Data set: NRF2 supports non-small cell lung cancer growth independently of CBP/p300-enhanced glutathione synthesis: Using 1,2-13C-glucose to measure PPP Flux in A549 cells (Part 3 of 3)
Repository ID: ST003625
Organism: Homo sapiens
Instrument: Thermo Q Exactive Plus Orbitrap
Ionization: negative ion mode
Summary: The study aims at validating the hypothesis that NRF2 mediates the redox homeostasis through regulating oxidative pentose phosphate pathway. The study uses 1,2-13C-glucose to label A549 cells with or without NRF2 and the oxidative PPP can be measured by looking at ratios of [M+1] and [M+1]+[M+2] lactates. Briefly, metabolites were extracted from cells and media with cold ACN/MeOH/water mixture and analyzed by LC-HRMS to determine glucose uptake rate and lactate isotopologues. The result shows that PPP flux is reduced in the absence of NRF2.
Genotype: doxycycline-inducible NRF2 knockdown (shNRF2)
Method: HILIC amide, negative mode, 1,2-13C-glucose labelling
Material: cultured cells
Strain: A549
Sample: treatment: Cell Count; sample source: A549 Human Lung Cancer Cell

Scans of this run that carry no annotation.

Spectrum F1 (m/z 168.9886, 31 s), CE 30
97.0648 1
125.0963 1
127.0502 1
168.9886 100

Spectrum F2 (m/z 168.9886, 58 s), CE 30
57.0334 1
81.0333 1
92.9946 2
97.0646 2
120.9895 1
123.0805 1
125.0231 1
125.0595 1
125.0961 4
128.9949 1
140.9953 1
148.9845 1
150.9883 1
168.9886 100

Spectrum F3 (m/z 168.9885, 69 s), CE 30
69.0080 1
85.0395 1
96.9588 1
97.0279 1
97.0644 1
125.0598 1
125.0961 2
168.9886 100

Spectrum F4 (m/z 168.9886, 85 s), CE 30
76.9697 2
78.9177 6
80.9157 10
150.9880 55
152.9674 6
168.9883 100

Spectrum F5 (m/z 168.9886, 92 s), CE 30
76.9689 1
78.9177 3
80.9156 6
125.0963 2
150.9880 34
152.9672 3
168.9884 100

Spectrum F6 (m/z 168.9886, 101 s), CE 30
87.0076 7
123.0636 1
125.0596 1
125.0958 1
127.0497 1
150.9696 1
150.9880 4
151.0592 2
167.0536 1
168.9886 100

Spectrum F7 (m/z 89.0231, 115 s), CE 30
59.0126 8
60.0158 6
60.9873 9
61.0194 38
67.9445 7
67.9693 7
89.0226 100

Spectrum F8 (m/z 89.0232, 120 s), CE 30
61.0193 38
75.9678 8
89.0227 100

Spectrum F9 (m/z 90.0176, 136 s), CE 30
51.4613 3
61.0194 7
90.0176 100

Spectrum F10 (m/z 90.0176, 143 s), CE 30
56.9349 4
61.0194 7
90.0176 100

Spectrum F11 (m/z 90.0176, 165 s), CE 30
90.0086 40
90.0176 100
90.0339 13

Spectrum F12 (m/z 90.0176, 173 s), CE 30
83.8772 13
90.0176 100

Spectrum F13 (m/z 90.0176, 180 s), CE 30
90.0088 25
90.0176 100
90.0267 24
90.0338 24

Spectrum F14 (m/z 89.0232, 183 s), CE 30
50.8494 4
61.2040 4
77.1039 4
89.0233 100

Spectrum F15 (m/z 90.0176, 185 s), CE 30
75.0081 18
90.0177 100

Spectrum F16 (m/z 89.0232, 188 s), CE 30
53.9376 3
67.1885 3
70.6689 3
89.0232 100

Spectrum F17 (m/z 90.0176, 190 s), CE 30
74.0495 16
90.0176 100

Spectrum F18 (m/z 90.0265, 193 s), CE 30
72.0160 3
73.0195 1
74.9853 1
88.0111 3
90.0266 100

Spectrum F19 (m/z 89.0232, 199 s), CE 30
71.0127 4
87.0077 2
89.0232 100

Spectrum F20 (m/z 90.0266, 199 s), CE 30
72.0160 4
73.0193 1
88.0109 2
90.0266 100

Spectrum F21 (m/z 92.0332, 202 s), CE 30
65.0133 3
74.0226 4
90.0176 3
92.0333 100

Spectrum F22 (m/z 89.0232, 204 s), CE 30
71.0126 4
87.0076 2
89.0232 100

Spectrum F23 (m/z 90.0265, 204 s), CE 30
72.0160 4
73.0194 1
88.0110 2
90.0266 100

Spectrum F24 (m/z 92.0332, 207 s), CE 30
50.0149 1
65.0132 2
74.0228 3
90.0175 2
92.0333 100

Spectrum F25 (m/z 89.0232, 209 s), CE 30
71.0127 3
87.0076 3
89.0232 100

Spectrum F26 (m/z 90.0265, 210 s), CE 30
72.0160 4
73.0194 1
88.0110 2
90.0266 100

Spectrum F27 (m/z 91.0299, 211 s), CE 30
73.0194 4
89.0144 2
91.0300 100

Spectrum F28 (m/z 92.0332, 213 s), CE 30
65.0133 2
68.1002 1
74.0228 4
90.0175 3
92.0333 100

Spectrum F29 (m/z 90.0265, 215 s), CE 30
60.0160 1
72.0159 3
73.0193 1
88.0108 2
90.0266 100

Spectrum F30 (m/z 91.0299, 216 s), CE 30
61.0193 1
73.0194 5
89.0143 3
91.0300 100

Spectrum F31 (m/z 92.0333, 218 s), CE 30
50.0078 6
92.0332 100

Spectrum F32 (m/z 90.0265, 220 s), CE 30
60.0160 3
67.8833 1
72.0159 5
90.0266 100

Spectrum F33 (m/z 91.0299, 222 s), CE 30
50.0025 1
60.0160 4
61.0194 3
73.0194 5
89.0141 2
91.0299 100

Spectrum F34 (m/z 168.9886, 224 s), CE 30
59.0126 1
71.0127 2
82.9822 1
85.0395 1
88.9805 1
95.8904 1
97.0648 1
108.0450 1
108.9605 1
110.0240 1
125.0600 1
125.0961 3
127.0501 2
168.9887 100

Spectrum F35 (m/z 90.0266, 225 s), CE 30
72.0159 6
81.0171 3
90.0266 100

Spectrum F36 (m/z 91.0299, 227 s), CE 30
50.0024 2
60.0160 1
61.0193 1
73.0194 3
89.0145 2
91.0298 100

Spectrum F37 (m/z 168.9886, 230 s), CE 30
59.0126 1
68.9901 1
97.0648 2
101.0227 1
108.0439 1
125.0959 3
127.0507 1
168.9886 100

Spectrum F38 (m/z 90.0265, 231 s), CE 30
64.0156 4
65.0667 5
72.0161 5
80.0582 4
90.0266 100

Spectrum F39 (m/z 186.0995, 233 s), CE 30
59.0128 7
60.0190 52
61.0252 100
72.0189 20
73.0252 30
74.0315 11
91.0358 15
92.0421 14
93.0484 9
104.0422 5
105.0485 9
117.0483 8
124.0654 15
125.0962 14

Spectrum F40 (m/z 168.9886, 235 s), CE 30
59.0125 4
68.9490 2
71.0127 8
76.0228 2
125.0963 6
168.9887 100

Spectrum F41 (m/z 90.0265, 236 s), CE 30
60.0161 8
72.0160 11
90.0267 100

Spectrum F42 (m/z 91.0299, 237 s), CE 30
50.0024 3
54.0096 1
60.0160 14
60.0189 3
61.0194 11
68.0242 1
68.0381 1
72.0191 1
73.0194 8
73.9951 1
74.9986 1
89.0143 2
91.0298 100

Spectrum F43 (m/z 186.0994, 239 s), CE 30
59.0126 6
60.0190 47
61.0252 100
72.0189 19
73.0252 29
74.0314 9
88.0393 11
91.0360 12
92.0421 13
93.0484 11
105.0486 11
117.0484 7
124.0656 13
125.0962 25

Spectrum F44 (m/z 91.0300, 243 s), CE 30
50.0024 2
64.0179 1
73.0194 3
89.0141 2
91.0297 100

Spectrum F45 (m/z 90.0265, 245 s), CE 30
60.9215 6
72.0159 8
90.0267 100

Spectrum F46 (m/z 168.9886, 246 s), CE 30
59.0126 1
83.0486 1
85.0395 2
96.9589 1
97.0398 1
98.0058 3
102.0548 2
108.0444 1
123.0554 1
125.0170 2
125.0961 3
150.9880 2
151.0505 2
168.9886 100

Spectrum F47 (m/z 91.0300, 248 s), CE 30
50.0024 3
64.0180 1
73.0196 3
89.0144 2
91.0298 100

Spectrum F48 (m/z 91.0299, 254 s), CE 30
50.0024 3
73.0193 2
89.0145 3
91.0297 100

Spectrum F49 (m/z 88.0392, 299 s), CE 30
53.7521 76
60.4708 77
61.9952 100

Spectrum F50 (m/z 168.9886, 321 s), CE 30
59.0127 1
71.0125 1
77.0144 2
78.9578 39
96.9686 4
125.0962 2
150.9698 2
168.9888 100

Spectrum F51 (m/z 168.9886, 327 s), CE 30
59.0125 1
77.0142 2
78.9578 11
84.1079 1
96.9686 1
97.0647 1
117.1253 1
125.0960 2
150.9690 2
150.9881 1
165.9618 1
168.9887 100

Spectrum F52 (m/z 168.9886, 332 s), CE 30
59.0126 1
72.0901 1
77.0142 1
78.9578 10
96.9591 1
97.0649 1
102.8629 1
125.0598 1
125.0961 2
127.0503 1
150.9688 1
168.9888 100

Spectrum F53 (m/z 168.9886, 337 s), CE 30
50.9280 1
77.0144 1
78.9579 8
95.9793 1
96.9683 1
125.0594 1
125.0961 2
127.0512 1
150.9693 1
168.9887 100

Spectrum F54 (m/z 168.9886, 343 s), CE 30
57.0332 1
77.0143 1
78.9577 4
81.8695 1
95.9803 1
96.9684 1
125.0600 1
125.0962 2
150.9696 2
151.0412 1
168.9887 100

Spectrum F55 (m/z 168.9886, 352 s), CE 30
57.0335 1
77.0142 2
78.9577 4
96.9590 1
97.0650 1
125.0596 1
125.0963 2
150.9692 3
168.9888 100

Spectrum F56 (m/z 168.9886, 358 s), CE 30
57.0333 1
59.0127 1
77.0144 1
78.9579 4
96.9589 1
107.0496 1
120.9557 1
125.0611 1
125.0709 1
125.0962 3
127.0500 1
150.9692 2
168.9888 100

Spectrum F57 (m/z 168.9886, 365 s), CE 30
59.0128 1
77.0143 2
78.9579 3
95.9815 1
96.9586 1
97.0650 1
125.0602 1
125.0961 2
132.8900 1
150.9688 3
155.0887 1
168.9889 100

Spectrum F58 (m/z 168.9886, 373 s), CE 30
59.0125 1
77.0143 1
78.9580 3
96.9594 1
96.9674 1
97.0649 1
125.0593 1
125.0962 2
150.9693 2
150.9883 1
168.9889 100

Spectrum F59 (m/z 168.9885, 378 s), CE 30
59.0127 1
77.0142 1
78.9580 2
95.9789 1
97.0647 1
123.0805 1
125.0599 1
125.0962 2
144.9501 1
150.9692 3
168.9888 100

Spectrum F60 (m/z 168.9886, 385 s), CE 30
76.8839 1
77.0143 1
78.9578 2
96.9589 1
125.0963 2
127.0502 1
150.9684 3
168.9889 100
